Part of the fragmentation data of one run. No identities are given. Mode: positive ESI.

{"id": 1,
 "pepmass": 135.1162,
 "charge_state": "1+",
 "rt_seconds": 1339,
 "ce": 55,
 "mz": [50.519, 52.506, 53.890, 61.083, 83.261, 97.059, 104.319, 123.371],
 "relInt": [82, 96, 83, 85, 100, 100, 93, 96]}

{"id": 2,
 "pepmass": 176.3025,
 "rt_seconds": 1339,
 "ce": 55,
 "mz": [61.080, 65.255, 69.636, 69.780, 76.144, 77.431, 79.520, 81.365, 87.218, 140.776],
 "relInt": [91, 95, 87, 87, 90, 97, 89, 86, 92, 100]}

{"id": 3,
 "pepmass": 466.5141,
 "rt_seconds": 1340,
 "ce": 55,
 "mz": [69.537, 77.468, 103.717, 303.367, 360.279, 411.230],
 "relInt": [79, 69, 75, 92, 100, 94]}

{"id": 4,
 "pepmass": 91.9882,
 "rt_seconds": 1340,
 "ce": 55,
 "mz": [50.147, 50.397, 51.158, 56.157, 64.688, 67.339, 68.603],
 "relInt": [74, 85, 92, 83, 85, 100, 87]}

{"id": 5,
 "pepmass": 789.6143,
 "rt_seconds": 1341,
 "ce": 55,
 "mz": [129.968, 175.202, 200.766, 551.413, 735.426],
 "relInt": [77, 87, 80, 88, 100]}

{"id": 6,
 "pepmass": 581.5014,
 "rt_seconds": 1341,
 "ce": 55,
 "mz": [52.924, 74.067, 76.027, 119.131, 374.173],
 "relInt": [85, 78, 81, 100, 90]}

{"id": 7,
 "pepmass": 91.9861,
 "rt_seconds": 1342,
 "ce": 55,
 "mz": [51.155, 52.556, 57.395, 61.365, 77.370, 80.057],
 "relInt": [85, 78, 88, 87, 100, 93]}

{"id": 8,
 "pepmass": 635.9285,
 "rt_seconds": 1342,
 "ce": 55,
 "mz": [112.845, 114.996, 259.037, 308.161, 438.237],
 "relInt": [89, 84, 96, 99, 100]}

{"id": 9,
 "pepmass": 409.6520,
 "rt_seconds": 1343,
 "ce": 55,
 "mz": [53.060, 66.127, 91.208, 122.335, 136.331, 192.808],
 "relInt": [73, 80, 79, 100, 94, 93]}

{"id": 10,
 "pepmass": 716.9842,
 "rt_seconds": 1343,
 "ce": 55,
 "mz": [69.910, 71.919, 148.102, 152.914, 310.848, 430.127, 465.843, 507.916],
 "relInt": [77, 84, 79, 87, 93, 85, 100, 87]}

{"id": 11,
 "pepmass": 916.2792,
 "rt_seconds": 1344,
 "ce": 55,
 "mz": [76.993, 150.887, 462.005, 489.231, 566.342],
 "relInt": [72, 85, 95, 100, 97]}

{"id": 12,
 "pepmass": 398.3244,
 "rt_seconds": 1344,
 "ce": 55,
 "mz": [82.911, 123.926, 126.889, 250.886, 392.117],
 "relInt": [83, 88, 80, 100, 86]}

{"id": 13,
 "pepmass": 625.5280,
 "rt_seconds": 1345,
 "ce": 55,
 "mz": [53.448, 57.865, 67.850, 91.223, 119.205, 345.294, 416.280],
 "relInt": [78, 75, 80, 79, 96, 84, 100]}

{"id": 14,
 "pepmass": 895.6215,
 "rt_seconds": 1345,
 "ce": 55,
 "mz": [130.949, 647.883, 653.937, 759.013],
 "relInt": [85, 92, 100, 80]}

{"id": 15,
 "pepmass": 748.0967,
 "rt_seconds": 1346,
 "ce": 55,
 "mz": [52.947, 86.121, 94.931, 139.920, 146.872, 162.022, 263.101, 540.653, 655.318],
 "relInt": [79, 79, 73, 84, 73, 78, 76, 100, 93]}

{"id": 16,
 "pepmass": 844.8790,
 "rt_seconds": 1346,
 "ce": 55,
 "mz": [60.090, 233.877, 359.077, 651.113],
 "relInt": [81, 92, 93, 100]}

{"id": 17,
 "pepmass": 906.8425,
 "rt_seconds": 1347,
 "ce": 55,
 "mz": [63.656, 72.172, 73.782, 87.852, 144.708, 171.081, 173.089, 232.530, 243.374],
 "relInt": [81, 70, 84, 88, 82, 90, 92, 100, 100]}

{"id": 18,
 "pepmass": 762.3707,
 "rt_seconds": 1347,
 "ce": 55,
 "mz": [114.120, 182.145, 415.464, 482.184],
 "relInt": [100, 93, 93, 97]}

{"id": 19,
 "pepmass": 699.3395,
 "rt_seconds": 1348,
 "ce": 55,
 "mz": [89.014, 132.991, 135.818, 177.127, 243.088, 423.324, 568.959],
 "relInt": [67, 72, 76, 78, 85, 90, 100]}

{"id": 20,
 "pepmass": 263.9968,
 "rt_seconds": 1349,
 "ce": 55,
 "mz": [50.711, 62.933, 103.602, 111.080, 136.544, 181.693, 209.375, 242.832],
 "relInt": [68, 85, 77, 77, 77, 100, 97, 93]}

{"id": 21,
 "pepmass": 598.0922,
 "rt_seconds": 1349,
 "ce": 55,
 "mz": [74.433, 112.625, 152.801, 378.398, 520.061],
 "relInt": [72, 83, 77, 86, 100]}

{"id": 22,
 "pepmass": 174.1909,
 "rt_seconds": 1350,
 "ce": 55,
 "mz": [50.587, 55.384, 60.192, 73.891, 84.917, 94.532, 114.048, 138.679, 153.645],
 "relInt": [76, 85, 83, 98, 94, 87, 89, 93, 100]}

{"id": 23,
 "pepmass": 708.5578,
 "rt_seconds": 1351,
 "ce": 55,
 "mz": [128.084, 134.042, 170.853, 323.828, 543.114],
 "relInt": [96, 88, 95, 94, 100]}

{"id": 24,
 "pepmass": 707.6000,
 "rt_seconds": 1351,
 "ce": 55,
 "mz": [52.717, 53.584, 86.365, 272.651, 333.159, 371.383],
 "relInt": [62, 79, 100, 90, 99, 79]}

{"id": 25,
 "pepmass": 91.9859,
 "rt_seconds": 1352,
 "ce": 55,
 "mz": [50.470, 59.018, 83.518],
 "relInt": [91, 98, 100]}

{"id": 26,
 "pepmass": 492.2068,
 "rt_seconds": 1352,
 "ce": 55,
 "mz": [51.113, 61.216, 68.349, 77.410, 82.898, 112.781, 117.335, 119.502, 132.133, 202.370],
 "relInt": [84, 86, 97, 99, 90, 100, 89, 85, 100, 91]}

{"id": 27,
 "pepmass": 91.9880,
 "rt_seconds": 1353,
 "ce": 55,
 "mz": [50.696, 51.894, 52.247, 82.939],
 "relInt": [92, 95, 85, 100]}

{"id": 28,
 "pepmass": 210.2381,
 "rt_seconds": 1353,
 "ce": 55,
 "mz": [57.980, 138.888, 139.041, 140.135, 164.092, 195.003],
 "relInt": [78, 85, 77, 100, 78, 86]}

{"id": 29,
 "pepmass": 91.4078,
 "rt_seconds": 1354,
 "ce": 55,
 "mz": [52.298, 52.355, 53.373, 55.333, 58.167, 59.552, 61.156, 70.493, 77.191, 78.282],
 "relInt": [75, 96, 74, 85, 75, 92, 80, 100, 83, 81]}

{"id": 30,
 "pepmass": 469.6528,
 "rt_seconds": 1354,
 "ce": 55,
 "mz": [53.165, 81.957, 96.971, 97.459, 200.354, 393.548],
 "relInt": [72, 77, 75, 70, 80, 100]}

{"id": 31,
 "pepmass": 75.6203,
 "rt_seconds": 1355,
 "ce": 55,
 "mz": [50.417, 62.806],
 "relInt": [93, 100]}

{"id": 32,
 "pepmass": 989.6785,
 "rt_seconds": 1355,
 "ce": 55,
 "mz": [98.103, 282.732, 303.161, 357.227, 467.017, 865.598],
 "relInt": [75, 88, 83, 84, 84, 100]}

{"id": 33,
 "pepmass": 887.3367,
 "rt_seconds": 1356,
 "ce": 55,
 "mz": [78.939, 574.638, 578.721, 828.967],
 "relInt": [83, 91, 91, 100]}

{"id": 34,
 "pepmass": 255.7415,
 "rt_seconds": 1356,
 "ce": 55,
 "mz": [50.447, 51.562, 61.297, 80.163, 80.167, 105.673, 110.477, 126.874, 169.283],
 "relInt": [64, 67, 81, 89, 100, 90, 87, 93, 92]}

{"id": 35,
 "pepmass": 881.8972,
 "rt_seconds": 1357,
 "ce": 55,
 "mz": [81.630, 84.241, 115.506, 117.750, 138.140, 316.456, 515.929, 864.862],
 "relInt": [82, 71, 84, 82, 75, 75, 86, 100]}

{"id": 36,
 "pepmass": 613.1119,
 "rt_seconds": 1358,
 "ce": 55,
 "mz": [53.220, 60.283, 76.392, 78.635, 86.571, 91.987, 119.493, 168.545, 228.169, 425.070],
 "relInt": [87, 83, 88, 93, 94, 86, 78, 82, 86, 100]}

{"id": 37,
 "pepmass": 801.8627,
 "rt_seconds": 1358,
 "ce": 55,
 "mz": [69.290, 91.508, 150.341, 190.749, 207.535, 217.548, 225.313, 245.505, 297.320, 608.621],
 "relInt": [86, 85, 92, 100, 83, 96, 92, 90, 87, 100]}

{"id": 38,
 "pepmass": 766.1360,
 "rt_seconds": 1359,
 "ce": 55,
 "mz": [58.627, 64.947, 98.249, 132.723, 241.363, 271.686, 291.489, 325.130, 429.951],
 "relInt": [73, 76, 97, 99, 91, 92, 86, 84, 100]}

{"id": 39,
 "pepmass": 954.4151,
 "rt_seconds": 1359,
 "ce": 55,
 "mz": [111.019, 153.533, 242.691, 572.251, 940.012],
 "relInt": [80, 78, 81, 100, 88]}

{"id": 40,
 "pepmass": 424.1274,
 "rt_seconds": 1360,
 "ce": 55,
 "mz": [58.913, 92.091, 153.952, 327.934, 380.927],
 "relInt": [83, 71, 84, 77, 100]}

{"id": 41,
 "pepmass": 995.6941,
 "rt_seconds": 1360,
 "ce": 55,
 "mz": [69.858, 80.967, 104.482, 114.746, 496.739, 908.646],
 "relInt": [77, 84, 81, 78, 85, 100]}

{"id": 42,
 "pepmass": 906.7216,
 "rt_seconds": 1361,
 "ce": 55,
 "mz": [253.995, 418.192, 509.164, 546.509, 677.893],
 "relInt": [92, 81, 100, 81, 82]}

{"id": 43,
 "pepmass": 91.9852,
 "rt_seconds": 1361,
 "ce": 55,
 "mz": [52.342, 52.669, 53.037, 58.084, 58.420, 58.701, 58.999, 71.682, 84.838],
 "relInt": [83, 75, 84, 76, 76, 71, 81, 88, 100]}

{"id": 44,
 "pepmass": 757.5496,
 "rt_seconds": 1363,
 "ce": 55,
 "mz": [170.908, 272.835, 295.975, 343.844, 426.881, 441.969],
 "relInt": [81, 88, 89, 91, 84, 100]}

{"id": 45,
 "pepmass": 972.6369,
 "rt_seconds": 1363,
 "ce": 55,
 "mz": [111.113, 116.903, 351.702, 478.126, 677.828, 751.751],
 "relInt": [76, 88, 100, 92, 83, 82]}

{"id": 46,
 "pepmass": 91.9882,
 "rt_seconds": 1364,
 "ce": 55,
 "mz": [50.461, 50.985, 52.226, 60.545, 62.429, 64.612, 89.087],
 "relInt": [81, 85, 80, 82, 87, 100, 89]}

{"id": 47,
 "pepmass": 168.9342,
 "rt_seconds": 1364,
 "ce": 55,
 "mz": [53.023, 56.815, 59.596, 62.069, 63.064, 66.230, 67.662, 82.416, 84.777, 87.530],
 "relInt": [81, 80, 74, 80, 75, 100, 88, 80, 93, 82]}

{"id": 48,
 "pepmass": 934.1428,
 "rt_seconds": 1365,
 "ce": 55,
 "mz": [71.331, 97.920, 108.547, 129.185, 157.812, 158.188, 177.669],
 "relInt": [91, 100, 82, 88, 85, 97, 92]}

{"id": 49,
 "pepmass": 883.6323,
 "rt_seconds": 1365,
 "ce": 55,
 "mz": [64.537, 111.247, 500.729],
 "relInt": [85, 90, 100]}

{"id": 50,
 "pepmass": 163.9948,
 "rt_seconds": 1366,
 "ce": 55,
 "mz": [53.115, 63.419, 66.002, 66.842, 75.100, 146.238, 152.813],
 "relInt": [71, 72, 74, 73, 82, 82, 100]}

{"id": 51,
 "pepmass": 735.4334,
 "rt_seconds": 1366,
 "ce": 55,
 "mz": [74.018, 94.967, 223.267, 229.924, 276.709],
 "relInt": [63, 75, 76, 85, 100]}

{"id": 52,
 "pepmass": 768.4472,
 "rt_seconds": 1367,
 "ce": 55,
 "mz": [283.073, 391.451, 505.903, 648.516],
 "relInt": [100, 91, 95, 99]}

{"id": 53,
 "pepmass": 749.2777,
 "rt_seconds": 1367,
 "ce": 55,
 "mz": [59.004, 89.926, 178.167, 507.310],
 "relInt": [66, 95, 100, 88]}

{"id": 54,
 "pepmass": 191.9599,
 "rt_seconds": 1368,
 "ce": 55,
 "mz": [59.243, 73.768, 76.681, 90.671, 128.022],
 "relInt": [94, 76, 92, 100, 93]}

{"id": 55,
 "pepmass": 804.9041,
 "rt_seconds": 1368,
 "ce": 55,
 "mz": [76.051, 97.971, 412.417, 482.655, 631.159, 637.320, 657.428, 684.232, 755.302, 776.288],
 "relInt": [67, 70, 71, 91, 76, 82, 77, 83, 100, 84]}

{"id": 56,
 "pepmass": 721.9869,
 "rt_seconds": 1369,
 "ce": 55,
 "mz": [54.932, 154.175, 164.981, 243.125, 276.790, 633.148, 663.287],
 "relInt": [67, 78, 84, 98, 96, 93, 100]}

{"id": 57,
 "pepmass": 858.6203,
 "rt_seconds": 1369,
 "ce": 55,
 "mz": [66.921, 341.762, 370.386, 526.225],
 "relInt": [66, 100, 73, 82]}

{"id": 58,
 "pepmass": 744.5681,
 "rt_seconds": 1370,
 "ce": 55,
 "mz": [59.886, 75.945, 85.934, 137.007, 373.754, 418.003, 737.410],
 "relInt": [54, 69, 60, 62, 100, 73, 69]}

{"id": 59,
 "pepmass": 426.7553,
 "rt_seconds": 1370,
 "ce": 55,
 "mz": [55.015, 73.051, 73.963, 76.988, 207.023, 377.924],
 "relInt": [79, 95, 91, 87, 97, 100]}

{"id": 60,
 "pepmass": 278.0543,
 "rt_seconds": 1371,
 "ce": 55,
 "mz": [54.546, 58.401, 71.442, 73.366, 110.075, 110.405, 126.756, 134.147, 158.477, 273.460],
 "relInt": [89, 86, 100, 81, 100, 88, 81, 80, 93, 93]}

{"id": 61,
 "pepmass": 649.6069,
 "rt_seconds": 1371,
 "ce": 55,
 "mz": [53.456, 59.289, 79.881, 85.350, 107.963, 226.654, 417.542, 420.437],
 "relInt": [78, 82, 75, 76, 89, 100, 96, 91]}

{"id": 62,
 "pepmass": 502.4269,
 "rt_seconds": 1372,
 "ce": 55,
 "mz": [178.107, 271.987, 315.263, 363.225],
 "relInt": [86, 89, 91, 100]}

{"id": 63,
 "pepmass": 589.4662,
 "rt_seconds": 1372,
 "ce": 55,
 "mz": [79.040, 176.221, 203.225, 276.904, 280.732, 281.071, 313.164, 402.274, 432.064],
 "relInt": [91, 90, 95, 100, 89, 86, 88, 99, 92]}

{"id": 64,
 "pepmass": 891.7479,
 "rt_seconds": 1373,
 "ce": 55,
 "mz": [92.896, 110.058, 165.092, 337.271, 367.875, 414.874, 436.501, 652.135, 729.141, 862.517],
 "relInt": [79, 76, 99, 79, 100, 83, 85, 95, 96, 87]}

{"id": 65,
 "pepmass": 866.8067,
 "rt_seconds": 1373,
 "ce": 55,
 "mz": [107.865, 181.956, 205.168, 277.216, 471.104, 628.626, 641.552],
 "relInt": [78, 81, 83, 88, 86, 93, 100]}

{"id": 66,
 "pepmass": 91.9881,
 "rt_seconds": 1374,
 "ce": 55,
 "mz": [58.535, 62.019, 89.421, 89.445],
 "relInt": [80, 91, 82, 100]}

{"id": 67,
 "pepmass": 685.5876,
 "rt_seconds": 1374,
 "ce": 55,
 "mz": [59.346, 107.780, 144.514, 434.152, 591.065],
 "relInt": [57, 77, 67, 100, 93]}

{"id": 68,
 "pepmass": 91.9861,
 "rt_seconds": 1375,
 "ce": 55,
 "mz": [50.297, 58.118, 64.853, 65.469, 65.651, 82.965],
 "relInt": [73, 84, 80, 86, 77, 100]}

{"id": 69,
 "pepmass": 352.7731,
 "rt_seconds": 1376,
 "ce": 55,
 "mz": [60.053, 63.884, 80.250, 88.295, 190.531, 297.573],
 "relInt": [65, 74, 96, 75, 100, 95]}

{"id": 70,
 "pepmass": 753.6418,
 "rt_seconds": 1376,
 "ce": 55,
 "mz": [55.933, 83.104, 150.950, 179.978, 458.544, 470.657],
 "relInt": [54, 70, 100, 75, 88, 78]}

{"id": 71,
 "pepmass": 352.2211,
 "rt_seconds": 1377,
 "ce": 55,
 "mz": [50.472, 52.718, 90.203, 136.771, 148.804, 165.282],
 "relInt": [69, 75, 85, 100, 89, 95]}

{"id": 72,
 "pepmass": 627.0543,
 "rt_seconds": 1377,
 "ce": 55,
 "mz": [61.934, 80.887, 96.824, 121.525, 134.274, 162.216, 248.656, 382.733],
 "relInt": [94, 92, 85, 85, 79, 89, 85, 100]}

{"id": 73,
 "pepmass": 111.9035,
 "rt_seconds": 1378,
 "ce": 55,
 "mz": [103.392, 106.009, 107.794],
 "relInt": [100, 72, 74]}

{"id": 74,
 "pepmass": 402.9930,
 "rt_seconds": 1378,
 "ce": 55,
 "mz": [52.102, 185.962, 361.594],
 "relInt": [70, 85, 100]}

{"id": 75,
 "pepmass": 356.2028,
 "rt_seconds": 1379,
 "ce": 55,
 "mz": [74.101, 133.135, 142.927, 148.088, 161.936, 206.082, 351.688],
 "relInt": [78, 79, 86, 83, 93, 100, 81]}

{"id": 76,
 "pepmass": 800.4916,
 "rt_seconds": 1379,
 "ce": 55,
 "mz": [57.923, 59.892, 80.976, 130.107, 594.156, 786.676],
 "relInt": [64, 74, 59, 69, 73, 100]}

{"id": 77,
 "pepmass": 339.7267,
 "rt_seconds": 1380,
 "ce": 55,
 "mz": [85.918, 89.025, 137.072, 202.122, 243.197],
 "relInt": [78, 96, 86, 100, 92]}

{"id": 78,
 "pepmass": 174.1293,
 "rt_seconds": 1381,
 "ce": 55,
 "mz": [50.052, 87.897, 118.896, 160.901, 166.943],
 "relInt": [66, 100, 87, 80, 88]}

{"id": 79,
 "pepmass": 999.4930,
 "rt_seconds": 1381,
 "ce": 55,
 "mz": [103.951, 118.891, 212.207, 344.039, 403.876, 492.901, 642.835, 737.846, 954.539],
 "relInt": [75, 72, 81, 80, 81, 100, 82, 96, 97]}

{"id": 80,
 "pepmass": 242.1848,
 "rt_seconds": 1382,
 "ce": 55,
 "mz": [52.331, 60.714, 69.394, 95.715, 101.956, 105.201, 113.010],
 "relInt": [91, 93, 78, 100, 92, 94, 90]}

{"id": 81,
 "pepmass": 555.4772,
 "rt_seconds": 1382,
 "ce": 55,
 "mz": [52.036, 54.718, 61.810, 76.579, 81.138, 102.649, 131.914, 133.629, 235.487],
 "relInt": [77, 79, 70, 75, 88, 100, 87, 92, 93]}

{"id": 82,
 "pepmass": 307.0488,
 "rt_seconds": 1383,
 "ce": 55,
 "mz": [51.036, 53.814, 56.469, 58.297, 59.381, 62.307, 70.660, 91.298, 96.696, 125.235],
 "relInt": [91, 76, 89, 77, 84, 88, 86, 90, 87, 100]}

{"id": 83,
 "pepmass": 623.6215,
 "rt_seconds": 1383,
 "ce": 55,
 "mz": [72.965, 83.501, 96.346, 129.190, 178.599, 180.475, 201.504, 355.803],
 "relInt": [95, 91, 95, 84, 84, 90, 100, 88]}

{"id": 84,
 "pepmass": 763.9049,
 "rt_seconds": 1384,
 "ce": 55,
 "mz": [63.083, 91.993, 147.081, 198.887, 263.332, 542.242],
 "relInt": [68, 87, 80, 83, 87, 100]}

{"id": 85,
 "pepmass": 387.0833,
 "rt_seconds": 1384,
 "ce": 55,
 "mz": [67.087, 102.866, 142.835, 310.150],
 "relInt": [85, 88, 100, 98]}

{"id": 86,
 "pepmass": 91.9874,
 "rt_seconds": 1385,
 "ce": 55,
 "mz": [53.203, 65.854, 73.802],
 "relInt": [80, 83, 100]}

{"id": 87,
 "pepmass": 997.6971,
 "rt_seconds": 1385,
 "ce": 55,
 "mz": [139.008, 291.033, 305.043, 417.810],
 "relInt": [92, 100, 91, 92]}

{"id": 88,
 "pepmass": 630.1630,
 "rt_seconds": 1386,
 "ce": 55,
 "mz": [52.004, 57.000, 70.913, 76.059, 196.810, 387.725],
 "relInt": [78, 76, 82, 94, 95, 100]}

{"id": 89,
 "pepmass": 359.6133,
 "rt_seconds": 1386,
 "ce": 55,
 "mz": [52.991, 55.024, 70.019, 216.130, 235.059, 312.373],
 "relInt": [54, 56, 71, 97, 100, 74]}

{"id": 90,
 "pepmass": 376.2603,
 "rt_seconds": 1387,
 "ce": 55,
 "mz": [50.447, 60.230, 79.211, 98.309, 136.310, 145.245, 168.979, 182.853, 241.921, 282.629],
 "relInt": [65, 76, 71, 68, 71, 100, 79, 75, 79, 74]}

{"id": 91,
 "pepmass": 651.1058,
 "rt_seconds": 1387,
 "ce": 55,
 "mz": [57.336, 66.758, 86.463, 99.390, 138.073, 494.363, 622.053],
 "relInt": [81, 79, 88, 85, 93, 100, 100]}

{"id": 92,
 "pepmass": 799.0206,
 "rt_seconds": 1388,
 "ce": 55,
 "mz": [176.227, 240.225, 426.829, 547.382],
 "relInt": [95, 89, 96, 100]}

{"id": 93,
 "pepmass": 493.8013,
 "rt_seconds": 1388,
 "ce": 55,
 "mz": [51.052, 70.886, 191.892, 213.953, 376.464, 486.021],
 "relInt": [71, 66, 82, 77, 81, 100]}

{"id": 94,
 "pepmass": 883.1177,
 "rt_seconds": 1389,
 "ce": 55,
 "mz": [84.848, 95.411, 108.245, 232.267, 232.294],
 "relInt": [100, 87, 98, 94, 95]}

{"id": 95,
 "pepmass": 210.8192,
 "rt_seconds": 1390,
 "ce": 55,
 "mz": [70.098, 89.938, 92.008, 205.821],
 "relInt": [77, 77, 90, 100]}

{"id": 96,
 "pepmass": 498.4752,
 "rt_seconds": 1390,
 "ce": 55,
 "mz": [62.949, 63.012, 144.837, 172.881, 402.879],
 "relInt": [84, 99, 90, 100, 88]}

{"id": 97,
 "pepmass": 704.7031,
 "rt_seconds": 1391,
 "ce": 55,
 "mz": [62.449, 63.387, 64.336, 70.167, 82.127, 89.385, 198.622, 328.865, 512.604, 621.280],
 "relInt": [76, 62, 72, 63, 64, 74, 71, 71, 81, 100]}

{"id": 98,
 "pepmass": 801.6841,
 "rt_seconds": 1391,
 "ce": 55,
 "mz": [113.131, 116.090, 116.915, 132.898, 139.911, 146.055, 329.408, 338.196, 354.197, 731.180],
 "relInt": [96, 78, 79, 89, 81, 89, 92, 95, 100, 88]}

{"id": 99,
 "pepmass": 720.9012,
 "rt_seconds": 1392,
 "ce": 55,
 "mz": [62.057, 64.987, 77.111, 100.331, 146.498, 269.402],
 "relInt": [72, 71, 70, 100, 81, 87]}

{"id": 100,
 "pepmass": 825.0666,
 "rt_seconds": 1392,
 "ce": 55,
 "mz": [81.116, 88.876, 149.913, 159.171, 241.932, 302.670, 601.313],
 "relInt": [67, 69, 69, 82, 78, 79, 100]}

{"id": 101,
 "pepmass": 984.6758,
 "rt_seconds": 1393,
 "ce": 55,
 "mz": [119.159, 145.092, 152.866, 307.765, 336.907, 363.447, 393.224, 396.466],
 "relInt": [84, 86, 88, 88, 93, 84, 100, 90]}

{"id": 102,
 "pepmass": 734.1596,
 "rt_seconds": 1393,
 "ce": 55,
 "mz": [55.949, 63.884, 531.647, 593.733, 696.433],
 "relInt": [74, 69, 100, 98, 94]}

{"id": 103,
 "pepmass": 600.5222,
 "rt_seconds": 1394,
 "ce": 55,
 "mz": [57.410, 59.520, 77.659, 84.441, 87.112, 182.555, 490.816, 518.155],
 "relInt": [69, 72, 77, 83, 100, 92, 89, 96]}

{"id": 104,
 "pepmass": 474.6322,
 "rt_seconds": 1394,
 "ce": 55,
 "mz": [52.103, 53.136, 64.685, 75.202, 88.135, 135.118, 188.582, 277.219, 277.804],
 "relInt": [83, 77, 74, 99, 84, 82, 92, 85, 100]}

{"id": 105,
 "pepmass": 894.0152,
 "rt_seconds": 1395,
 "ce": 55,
 "mz": [177.827, 358.278, 460.780, 508.548, 518.606],
 "relInt": [82, 82, 89, 91, 100]}

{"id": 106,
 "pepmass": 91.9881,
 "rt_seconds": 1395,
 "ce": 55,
 "mz": [54.485, 58.197, 58.908, 66.256, 80.798],
 "relInt": [87, 94, 93, 100, 89]}

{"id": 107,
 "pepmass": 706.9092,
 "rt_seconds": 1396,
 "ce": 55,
 "mz": [100.930, 134.003, 312.371, 684.245],
 "relInt": [75, 69, 100, 95]}

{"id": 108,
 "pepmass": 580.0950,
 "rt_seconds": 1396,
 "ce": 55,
 "mz": [51.233, 61.743, 87.972, 111.141, 286.657, 336.034],
 "relInt": [61, 67, 76, 82, 100, 75]}

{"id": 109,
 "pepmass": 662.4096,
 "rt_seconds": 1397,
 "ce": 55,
 "mz": [81.026, 95.870, 238.766, 293.686, 358.209, 383.204, 612.421],
 "relInt": [77, 72, 82, 83, 96, 81, 100]}

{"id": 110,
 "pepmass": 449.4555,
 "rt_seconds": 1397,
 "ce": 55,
 "mz": [53.517, 55.195, 56.377, 74.902, 94.134],
 "relInt": [90, 93, 87, 99, 100]}

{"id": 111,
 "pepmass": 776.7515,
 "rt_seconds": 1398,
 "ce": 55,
 "mz": [129.934, 244.888, 286.810, 494.585],
 "relInt": [77, 92, 88, 100]}

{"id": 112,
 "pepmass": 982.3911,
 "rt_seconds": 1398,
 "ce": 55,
 "mz": [88.583, 116.368, 139.909, 244.273],
 "relInt": [80, 81, 83, 100]}

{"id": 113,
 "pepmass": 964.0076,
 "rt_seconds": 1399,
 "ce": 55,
 "mz": [179.981, 231.154, 274.274, 395.356, 464.074, 756.692, 923.812],
 "relInt": [72, 72, 76, 75, 72, 96, 100]}

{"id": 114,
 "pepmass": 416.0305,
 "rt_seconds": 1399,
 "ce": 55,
 "mz": [52.570, 54.823, 57.515, 60.215, 92.934, 159.461, 164.237, 240.714, 304.940, 309.907],
 "relInt": [73, 62, 59, 70, 73, 80, 83, 82, 84, 100]}

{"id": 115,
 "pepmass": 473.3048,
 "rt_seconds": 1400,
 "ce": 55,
 "mz": [183.203, 191.127, 268.816, 332.664],
 "relInt": [80, 99, 82, 100]}

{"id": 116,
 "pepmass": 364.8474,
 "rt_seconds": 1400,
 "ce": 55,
 "mz": [85.902, 151.310, 185.882, 270.084],
 "relInt": [75, 100, 90, 98]}

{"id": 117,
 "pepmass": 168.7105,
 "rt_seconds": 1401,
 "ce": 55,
 "mz": [50.985, 50.999, 96.943, 100.122],
 "relInt": [65, 64, 100, 79]}

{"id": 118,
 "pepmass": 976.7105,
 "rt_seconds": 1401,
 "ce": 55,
 "mz": [69.967, 71.092, 79.998, 89.113, 207.005, 582.557],
 "relInt": [88, 79, 84, 95, 95, 100]}

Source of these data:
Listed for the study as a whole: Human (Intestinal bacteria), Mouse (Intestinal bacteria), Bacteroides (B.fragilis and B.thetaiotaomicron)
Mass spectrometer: Thermo Q-Exactive HF
Sample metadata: material: microbial cells; time: 24 h; treatment: 13C-labelled inulin tracer; method: Fmoc-derivatization-LC-HRMS; sample source: mouse feces
Project: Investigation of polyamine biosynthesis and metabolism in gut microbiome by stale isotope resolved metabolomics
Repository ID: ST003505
